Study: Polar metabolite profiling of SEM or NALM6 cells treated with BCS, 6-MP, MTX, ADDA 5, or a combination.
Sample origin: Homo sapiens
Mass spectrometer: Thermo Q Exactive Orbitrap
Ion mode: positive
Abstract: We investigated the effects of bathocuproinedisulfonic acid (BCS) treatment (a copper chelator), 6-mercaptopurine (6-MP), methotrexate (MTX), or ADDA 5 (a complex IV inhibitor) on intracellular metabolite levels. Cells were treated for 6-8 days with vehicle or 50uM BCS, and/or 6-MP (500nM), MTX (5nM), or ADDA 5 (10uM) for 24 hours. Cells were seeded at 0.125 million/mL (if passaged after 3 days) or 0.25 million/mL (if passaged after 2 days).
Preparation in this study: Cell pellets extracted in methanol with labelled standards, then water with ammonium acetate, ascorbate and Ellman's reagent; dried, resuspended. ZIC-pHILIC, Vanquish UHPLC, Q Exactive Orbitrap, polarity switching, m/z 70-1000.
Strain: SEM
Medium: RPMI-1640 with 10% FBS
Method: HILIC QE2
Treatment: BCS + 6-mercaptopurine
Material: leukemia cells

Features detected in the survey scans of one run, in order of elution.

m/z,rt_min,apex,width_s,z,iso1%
753.970,11.15,1.4e5,12,-,-
180.050,11.17,4.1e5,13,-,-
236.124,11.17,3.4e5,18,-,-
479.114,11.17,3.0e5,19,-,-
97.029,11.17,2.6e5,16,-,-
246.985,11.17,2.1e5,18,-,-
759.974,11.17,1.8e5,18,-,-
567.061,11.17,1.7e5,9,-,-
261.061,11.17,1.4e5,40,-,-
333.093,11.20,1.3e6,13,1,13
422.036,11.20,5.8e5,15,-,-
291.130,11.20,4.7e5,12,-,-
277.066,11.20,4.4e5,29,-,-
461.104,11.20,4.1e5,15,-,-
348.092,11.20,2.0e5,32,-,-
476.102,11.20,1.6e5,12,-,-
480.098,11.20,1.3e5,61,-,-
136.062,11.22,1.5e6,61,1,8
314.108,11.22,6.6e5,21,-,-
442.063,11.22,4.1e5,35,-,-
422.092,11.22,2.7e5,49,-,-
426.991,11.22,2.1e5,19,-,-
268.066,11.22,2.1e5,16,-,-
376.087,11.22,1.9e5,58,-,-
304.077,11.22,1.4e5,9,-,-
521.125,11.22,1.3e5,21,-,-
447.018,11.25,2.0e5,44,-,-
348.070,11.27,6.6e5,28,-,-
352.087,11.27,5.7e5,77,-,-
176.038,11.27,2.0e5,12,-,-
298.055,11.27,1.6e5,15,-,-
318.045,11.27,1.6e5,15,-,-
387.064,11.30,4.0e5,62,-,-
364.065,11.30,2.5e5,12,-,-
316.066,11.30,2.4e5,73,-,-
407.129,11.30,1.9e5,21,-,-
335.072,11.32,5.2e5,15,1,14
303.047,11.32,5.2e5,19,-,-
317.061,11.32,3.4e5,18,-,-
343.039,11.34,1.5e5,18,-,-
538.084,11.34,1.3e5,10,-,-
116.034,11.37,1.0e6,12,-,-
251.087,11.37,5.2e5,22,-,-
359.070,11.37,4.7e5,15,-,-
353.093,11.37,4.7e5,12,-,-
74.024,11.37,4.6e5,12,-,-
706.015,11.37,3.7e5,13,1,34
157.061,11.37,1.5e5,19,-,-
243.026,11.37,1.3e5,13,-,-
131.045,11.39,4.5e5,12,-,-
375.075,11.39,1.8e5,10,-,-
215.007,11.39,1.7e5,13,-,-
156.027,11.42,4.0e5,13,-,-
363.067,11.42,2.4e5,22,-,-
362.119,11.44,7.6e5,13,1,14
391.044,11.44,4.8e5,16,1,18
181.024,11.44,2.6e5,13,-,-
355.098,11.44,1.4e5,44,-,-
394.109,11.44,1.3e5,37,-,-
319.113,11.44,1.3e5,15,-,-
296.097,11.47,7.2e5,6,-,-
231.097,11.47,6.6e5,6,-,-
249.108,11.47,3.8e5,7,-,-
269.038,11.47,3.7e5,10,-,-
211.035,11.47,3.5e5,12,-,-
155.082,11.47,2.5e5,33,-,-
334.088,11.47,2.0e5,19,-,-
202.035,11.47,1.9e5,16,-,-
441.079,11.47,1.7e5,15,-,-
375.114,11.49,3.6e5,13,-,-
206.114,11.49,3.4e5,33,-,-
307.066,11.49,2.9e5,15,-,-
360.113,11.49,2.7e5,13,-,-
365.069,11.52,5.3e5,15,-,-
243.050,11.52,1.5e5,13,-,-
277.103,11.54,1.5e6,12,1,11
242.642,11.57,1.0e6,18,2,27
470.114,11.57,2.4e5,25,-,-
343.053,11.57,2.1e5,10,-,-
350.156,11.57,2.0e5,13,-,-
484.276,11.57,1.5e5,18,-,-
162.040,11.59,2.6e5,40,-,-
189.051,11.62,8.2e5,28,-,-
231.061,11.62,7.4e5,36,-,-
404.025,11.62,2.5e5,18,-,-
183.040,11.62,2.1e5,27,-,-
495.110,11.62,2.0e5,46,-,-
513.120,11.62,1.6e5,39,-,-
290.146,11.62,1.4e5,12,-,-
230.027,11.64,1.3e6,25,1,8
147.029,11.64,9.8e5,36,-,-
451.119,11.64,6.6e5,19,1,18
207.061,11.64,4.5e5,53,-,-
129.018,11.64,3.2e5,36,-,-
172.024,11.64,2.4e5,42,-,-
334.077,11.67,6.8e5,56,1,14
181.009,11.67,5.5e5,22,-,-
246.001,11.67,3.1e5,22,-,-
252.993,11.67,2.2e5,47,-,-
251.027,11.67,2.1e5,15,-,-
645.130,11.67,1.9e5,12,-,-
156.029,11.69,1.8e5,42,-,-
271.054,11.69,1.3e5,27,-,-
361.087,11.72,3.1e5,24,-,-
474.085,11.72,2.3e5,18,-,-
410.092,11.72,1.9e5,21,-,-
434.092,11.74,2.2e5,22,-,-
537.038,11.74,2.0e5,30,-,-
617.947,11.77,3.0e5,64,-,-
469.130,11.77,2.1e5,21,-,-
275.051,11.77,1.9e5,15,-,-
437.105,11.77,1.7e5,25,-,-
267.118,11.77,1.4e5,27,-,-
333.043,11.77,1.3e5,19,-,-
377.082,11.79,1.4e6,15,1,13
236.124,11.79,9.1e5,22,1,8
346.088,11.79,6.1e5,16,1,14
598.000,11.79,3.2e5,24,1,28
618.323,11.79,1.4e5,39,-,-
260.040,11.82,1.4e6,12,1,10
174.998,11.82,2.8e5,22,-,-
268.066,11.82,2.2e5,19,-,-
740.009,11.82,2.2e5,16,-,-
274.067,11.82,2.1e5,13,-,-
344.108,11.82,1.8e5,15,-,-
405.075,11.82,1.7e5,18,-,-
444.078,11.82,1.4e5,13,-,-
319.077,11.84,4.9e5,19,1,13
383.093,11.84,4.6e5,33,1,17
386.080,11.84,4.1e5,12,-,-
302.098,11.84,3.2e5,12,-,-
336.092,11.84,2.9e5,21,-,-
238.038,11.84,2.2e5,12,-,-
211.019,11.84,2.0e5,19,-,-
320.108,11.87,4.0e5,13,-,-
233.027,11.87,3.3e5,13,-,-
613.158,11.87,3.0e5,16,1,27
240.050,11.87,2.6e5,13,-,-
338.071,11.89,4.9e5,24,1,15
220.093,11.89,2.4e5,13,-,-
301.066,11.89,2.1e5,18,-,-
244.045,11.91,9.2e5,13,1,9
443.051,11.91,5.4e5,12,1,21
323.045,11.91,3.3e5,10,-,-
618.198,11.91,2.7e5,25,-,-
465.033,11.91,2.6e5,13,1,33
269.038,11.91,2.0e5,18,-,-
211.035,11.91,1.6e5,16,-,-
705.939,11.91,1.4e5,27,-,-
200.041,11.91,1.4e5,13,-,-
266.027,11.91,1.3e5,10,-,-
289.066,11.94,3.4e5,21,-,-
165.051,11.94,3.1e5,13,-,-
226.035,11.94,2.0e5,15,-,-
395.093,11.94,1.9e5,27,-,-
124.024,11.94,1.7e5,12,-,-
164.067,11.96,9.1e5,15,1,9
195.025,11.96,8.5e5,13,1,9
619.166,11.96,4.9e5,13,1,18
253.103,11.96,4.4e5,51,-,-
82.014,11.96,3.0e5,15,-,-
115.039,11.96,2.1e5,33,-,-
236.051,11.96,2.1e5,13,-,-
124.041,11.96,1.8e5,15,-,-
182.091,11.96,1.5e5,27,-,-
144.066,11.99,9.9e5,40,1,6
348.056,11.99,7.9e5,21,1,14
176.103,11.99,2.9e5,97,-,-
506.077,11.99,1.8e5,13,-,-
388.048,12.01,8.6e5,18,-,-
265.066,12.01,1.5e5,16,-,-
203.150,12.01,1.5e5,22,-,-
706.368,12.01,1.4e5,34,-,-
126.055,12.04,1.2e6,36,1,7
344.059,12.04,3.2e5,16,-,-
454.096,12.04,2.3e5,13,-,-
590.089,12.04,2.2e5,12,-,-
618.073,12.06,2.4e5,58,-,-
617.822,12.06,2.2e5,30,-,-
467.114,12.09,1.8e5,58,-,-
706.225,12.09,1.7e5,24,-,-
263.087,12.11,3.4e5,15,-,-
245.077,12.11,2.4e5,15,-,-
249.072,12.14,3.0e5,13,-,-
184.108,12.14,1.9e5,99,-,-
475.083,12.19,2.6e5,43,1,20
716.982,12.21,2.4e5,15,1,35
505.094,12.21,1.6e5,21,-,-
506.944,12.24,1.7e6,17,1,24
502.002,12.24,1.5e6,15,1,11
613.125,12.24,5.9e5,21,1,31
506.959,12.24,4.4e5,9,-,-
444.031,12.24,4.1e5,38,1,19
528.926,12.24,1.6e5,17,-,-
528.941,12.24,1.5e5,18,-,-
524.956,12.24,1.4e5,17,-,-
990.916,12.24,1.4e5,11,-,-
547.972,12.26,1.2e6,15,1,25
523.972,12.26,3.6e5,17,1,20
320.108,12.26,2.1e5,15,-,-
